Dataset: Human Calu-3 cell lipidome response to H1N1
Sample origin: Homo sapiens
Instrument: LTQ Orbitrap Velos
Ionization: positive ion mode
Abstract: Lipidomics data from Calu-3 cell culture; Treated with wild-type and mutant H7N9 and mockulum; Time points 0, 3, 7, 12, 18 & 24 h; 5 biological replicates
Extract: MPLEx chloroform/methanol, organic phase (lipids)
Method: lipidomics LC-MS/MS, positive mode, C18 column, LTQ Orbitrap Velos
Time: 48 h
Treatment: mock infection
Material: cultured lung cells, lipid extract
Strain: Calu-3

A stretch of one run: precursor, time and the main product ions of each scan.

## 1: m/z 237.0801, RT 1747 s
116.9666:100 134.9769:11 152.9872:3 195.0335:83 237.0810:3

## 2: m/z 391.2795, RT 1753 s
91.0533:3 92.0566:3 149.0212:100 167.0316:8 297.3314:3 298.3340:6

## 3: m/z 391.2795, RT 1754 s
113.0767:26 148.9251:90 166.9790:20 251.0648:4 261.0643:23 279.0718:100 355.0658:3 373.3235:12 374.2792:2

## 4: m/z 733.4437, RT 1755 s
184.0438:57 185.0644:5 386.3657:2 418.2835:3 548.5140:2 591.4756:2 635.7812:3 648.2909:5 651.4534:3 660.3641:2 673.2374:3 675.3948:6 677.4069:5 689.1294:5 698.3768:37 714.6487:6 715.5431:19 716.4069:100

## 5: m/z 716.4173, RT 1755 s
133.0849:5 135.0789:7 149.0945:2 151.0733:20 184.0707:100 191.1402:50 192.1423:4 207.1351:20 219.1718:5 220.1740:2 330.9555:7 337.2683:2 339.2823:3 399.9914:2 401.2052:6 510.0914:3 511.0826:5 529.0897:2

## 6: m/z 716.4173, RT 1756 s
151.0035:4 184.1003:9 191.1652:9 207.1003:46 285.2396:12 401.1956:7 410.2657:100 503.3433:5 508.2856:7 510.1905:4 547.4407:5 548.2583:46 575.5615:4 604.3837:14 631.1781:4 656.4519:6 657.4839:9 660.3667:40 672.1084:5 698.4004:13 699.3857:19 716.4116:17

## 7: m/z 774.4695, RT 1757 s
183.9739:100 184.8754:6 422.2694:8 423.2617:4 443.3631:4 457.3287:4 589.6025:5 591.7733:4 599.6821:4 611.6403:4 613.5739:4 633.6776:15 636.8632:5 651.5414:8 673.5474:4 730.6074:4 731.5112:11 738.5326:4 755.9546:5 756.7150:20 757.5939:3 774.4749:30

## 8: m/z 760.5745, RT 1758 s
184.0134:100 444.2862:2 468.3863:3 504.2434:2 505.1535:3 524.2659:5 525.3095:10 547.3800:3 554.2675:4 575.5845:11 606.6264:3 629.9764:4 631.2376:10 675.3236:2 687.4095:4 697.5508:4 702.6697:2 742.5851:7 743.5438:7

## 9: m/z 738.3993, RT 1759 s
184.0706:2 191.1401:2 213.1218:14 530.2546:1 532.2714:1 548.2646:24 738.3990:100

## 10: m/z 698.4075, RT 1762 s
191.1767:2 452.2101:19 508.3037:38 586.3647:8 600.7080:4 639.5271:3 642.3325:100 653.4106:2 681.4774:5

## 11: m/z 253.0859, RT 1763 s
95.0842:10 108.9251:51 109.0996:8 116.9665:41 123.1151:9 126.9355:14 132.9610:21 137.1302:5 138.9896:5 150.9533:14 168.9816:100 179.1409:4 192.9998:23 193.0889:4 195.0332:54 211.0281:9 211.9092:6 217.1916:5 229.9203:92 235.1640:6 235.2015:9 239.9154:24

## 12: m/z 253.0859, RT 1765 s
59.0814:25 95.0939:2 129.1547:2 137.1689:3 147.1068:2 157.0654:2 165.0372:3 167.0320:2 168.9907:5 175.0531:5 177.0214:4 179.1735:6 193.0638:31 195.0907:100 197.1390:6 207.2104:12 209.2281:2 211.0087:65 217.2591:14 225.0632:2 235.1299:89 236.2400:7

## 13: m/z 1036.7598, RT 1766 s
117.0895:19 131.0679:9 133.0842:100 144.8994:6 144.9446:5 155.0272:6 177.1102:19 234.7336:6 241.0768:5 264.1976:6 602.6874:6 814.6467:6 1017.2262:6

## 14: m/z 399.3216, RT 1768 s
128.9454:4 193.1621:5 199.0138:12 205.1853:6 219.0907:13 233.2018:4 241.2098:3 245.1623:7 255.1099:32 259.2759:6 273.1896:11 287.2154:9 299.1467:100 301.2496:9 315.2379:6 339.1765:4 343.2628:5 353.2973:98 355.1776:9 363.3163:5 381.2695:75 399.3180:11

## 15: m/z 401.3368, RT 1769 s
95.0845:4 174.1464:3 175.1096:6 176.1128:4 177.1244:2 283.2592:17 311.2902:27 312.2945:5 313.2975:4 316.2681:2 356.3346:3 361.9573:5 366.3187:8 384.3293:100

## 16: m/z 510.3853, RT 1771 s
104.1057:100 124.9982:3 184.0707:18 510.3836:42

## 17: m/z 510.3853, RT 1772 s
104.1173:50 170.0558:9 184.0991:11 268.2752:7 322.2719:7 338.3714:14 369.3158:10 425.1560:42 426.0095:6 441.4632:6 450.4698:16 451.4878:38 454.3166:8 455.1966:45 464.1610:9 465.3667:13 466.1416:18 468.3566:6 492.2837:91 493.4284:100 501.3329:12 502.4056:8

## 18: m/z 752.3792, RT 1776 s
102.1264:6 146.9795:2 184.0705:10 191.1401:3 213.1217:10 506.1823:4 532.1967:5 562.2435:32 563.2472:4 664.3266:2 696.3143:4 720.3871:9 722.3306:100 724.3812:3 737.3540:2 752.3765:64

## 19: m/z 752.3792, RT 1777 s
364.2238:6 392.3618:9 546.2662:3 562.3541:42 563.4719:3 611.3459:4 651.4707:5 653.6517:3 692.6580:4 693.5481:8 695.1461:10 696.3704:16 709.5424:5 716.6613:3 720.4128:16 722.3486:100 724.5026:5 733.6039:4 734.4678:12 735.4476:16 737.3657:35 738.3873:4

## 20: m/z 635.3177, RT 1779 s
159.0782:5 163.1095:36 189.0285:3 193.0384:3 213.1607:4 215.1399:15 219.1712:63 223.0486:10 241.1916:14 243.1708:5 271.2018:30 279.1106:25 297.1205:4 305.0309:3 335.1726:18 361.0916:22 411.0698:4 417.1530:5 467.1313:53 523.1931:100 579.2551:49 635.3132:17

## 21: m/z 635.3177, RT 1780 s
219.0799:5 241.1254:13 271.1562:6 467.0899:5 523.1712:26 579.2356:100 579.8449:3 618.4538:2

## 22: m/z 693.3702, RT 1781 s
184.0241:100 185.0469:4 356.8357:16 409.3936:5 474.6578:5 505.3984:6 519.5296:7 563.4039:5 578.4813:6 590.0926:7 594.5439:5 596.5612:5 602.5446:5 607.9597:4 608.5701:8 611.1992:5 633.3030:47 635.5354:15 649.6866:5 674.7825:6 675.5905:51 676.5203:13

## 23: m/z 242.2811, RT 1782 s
87.0294:12 115.0750:10 157.1123:16 182.1852:12 182.9633:8 196.2055:7 206.1523:40 207.1718:42 210.1351:10 212.1602:13 214.1031:36 224.1738:100 225.1575:87

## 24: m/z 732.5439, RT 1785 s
183.9705:100 383.2473:3 384.3337:4 385.2891:8 399.4827:4 514.3023:3 547.4735:9 573.4177:5 588.4340:3 591.5515:6 616.5844:3 634.6146:3 645.5023:3 647.5769:4 659.3739:3 672.2976:3 674.3864:5 675.3427:3 676.3190:9 697.4856:3 714.5454:41 715.4934:20

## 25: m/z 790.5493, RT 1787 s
183.9849:5 507.1990:3 561.4185:4 591.5554:10 603.5535:3 605.6406:100 649.5649:6 690.6881:5 704.1178:6 705.4552:6 712.6862:2 731.4763:20 747.6049:4 772.6677:32 773.5431:9 774.9105:8 781.5673:7

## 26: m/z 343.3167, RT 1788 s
75.0506:18 93.1160:65 111.0772:100 125.1508:86 139.0521:73 153.1589:35 155.1078:11 167.1037:61 181.0912:36 193.1573:12 195.2150:37 225.0659:13 231.2030:33 240.1996:27 243.0838:29 245.2152:12 251.2824:100 253.2743:18 269.2637:62 282.7459:31 325.2606:81 326.2663:38

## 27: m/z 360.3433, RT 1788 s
91.0531:41 119.0841:90 229.9191:7 240.2648:27 268.2960:77 269.2979:10 269.9626:21 271.9580:6 281.9499:7 302.8367:7 318.8538:6 319.8530:13 320.8502:100 330.8453:17

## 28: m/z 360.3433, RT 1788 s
119.0678:3 193.1236:3 203.1943:3 240.2384:8 268.2545:7 275.0071:2 315.9485:2 342.1830:9 343.2597:100 343.9863:3

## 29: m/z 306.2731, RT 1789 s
164.9181:2 220.0940:6 222.9742:3 245.9611:1 250.9610:1 260.2357:1 264.9833:11 265.9370:3 288.9485:1 306.2723:100

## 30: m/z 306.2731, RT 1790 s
138.1670:19 173.0450:9 179.9297:33 189.0544:15 194.0246:29 221.9886:34 224.8449:30 229.0000:11 237.1685:47 246.1315:73 260.1674:83 263.1805:9 264.0974:42 264.8752:81 271.2078:65 278.7515:38 288.1298:99 289.0466:100
